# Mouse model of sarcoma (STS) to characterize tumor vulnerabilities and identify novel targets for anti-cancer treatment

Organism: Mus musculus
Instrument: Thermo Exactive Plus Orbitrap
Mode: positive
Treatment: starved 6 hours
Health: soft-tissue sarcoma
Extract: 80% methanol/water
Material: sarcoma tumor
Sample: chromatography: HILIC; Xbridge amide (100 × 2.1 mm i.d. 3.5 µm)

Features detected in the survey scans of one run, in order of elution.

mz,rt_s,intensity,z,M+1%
550.388,173,1.5e5,1,40
366.264,173,1.3e5,1,28
470.385,173,1.1e5,1,33
452.313,173,8.8e4,-,-
566.322,173,3.4e4,-,-
397.379,173,2.5e4,-,-
536.372,173,2.3e4,-,-
86.096,174,3.1e5,-,-
364.191,174,2.1e5,1,26
125.000,174,1.4e5,-,-
460.280,174,8.6e4,-,-
774.564,174,6.0e4,1,52
702.214,174,5.0e4,1,46
288.290,174,4.5e4,-,-
264.232,174,4.0e4,-,-
165.051,174,3.5e4,-,-
199.966,174,2.8e4,-,-
578.417,174,2.5e4,-,-
285.204,174,2.4e4,-,-
170.118,174,2.2e4,-,-
148.040,174,2.1e4,-,-
278.248,175,2.6e5,1,23
468.369,175,1.5e5,1,36
538.387,175,1.3e5,1,36
131.091,175,1.0e5,-,-
420.319,175,7.7e4,-,-
368.154,175,5.0e4,-,-
292.264,175,4.4e4,-,-
384.384,175,3.5e4,-,-
131.342,175,3.2e4,-,-
306.279,175,3.1e4,-,-
179.112,175,2.3e4,-,-
130.588,175,2.1e4,-,-
99.044,175,2.1e4,-,-
444.369,176,3.8e5,1,33
478.294,176,2.8e5,1,31
542.323,176,1.8e5,1,26
562.327,176,1.0e5,1,33
327.008,176,6.1e4,-,-
104.071,176,5.9e4,-,-
113.035,176,5.6e4,-,-
142.098,176,4.7e4,-,-
130.086,176,3.5e4,-,-
83.060,176,3.4e4,-,-
852.553,176,3.3e4,1,58
265.080,176,3.3e4,-,-
158.097,176,2.6e4,-,-
171.138,176,2.4e4,-,-
239.212,176,2.2e4,-,-
127.050,177,3.8e5,1,6
86.096,177,3.1e5,-,-
552.403,177,9.6e4,1,36
118.069,177,5.0e4,-,-
820.549,177,3.7e4,-,-
113.071,177,3.0e4,-,-
401.262,177,2.5e4,-,-
508.341,179,9.5e4,-,-
219.116,179,3.5e4,-,-
423.275,179,3.3e4,-,-
127.517,179,2.3e4,-,-
124.084,180,1.4e5,-,-
478.329,180,1.0e5,-,-
124.335,180,4.1e4,-,-
170.013,180,3.6e4,-,-
534.296,181,2.1e5,1,27
479.331,181,5.7e4,-,-
330.264,181,2.4e4,-,-
340.248,182,7.6e4,1,26
166.951,182,4.9e4,-,-
211.039,182,2.7e4,-,-
428.338,182,2.6e4,-,-
419.316,183,2.6e5,-,-
510.393,183,2.4e5,1,29
802.538,183,1.4e5,1,44
786.507,183,1.2e5,1,55
772.549,183,6.4e4,1,54
414.216,183,5.8e4,-,-
822.564,183,5.4e4,1,54
752.522,183,4.7e4,1,50
341.305,183,4.0e4,-,-
516.307,183,3.1e4,-,-
798.564,183,3.0e4,1,61
796.549,183,3.0e4,-,-
384.244,183,2.1e4,-,-
137.107,183,2.1e4,-,-
680.480,183,2.1e4,-,-
116.107,183,2.0e4,-,-
828.554,184,4.4e5,1,57
438.321,184,1.1e5,1,27
388.227,184,8.3e4,1,31
504.306,184,6.9e4,1,37
213.091,184,5.5e4,-,-
276.199,184,5.3e4,-,-
142.035,184,5.1e4,-,-
195.062,184,4.9e4,-,-
492.308,184,3.5e4,-,-
399.347,184,3.4e4,-,-
172.046,184,2.7e4,-,-
246.190,184,2.3e4,-,-
221.020,184,2.3e4,-,-
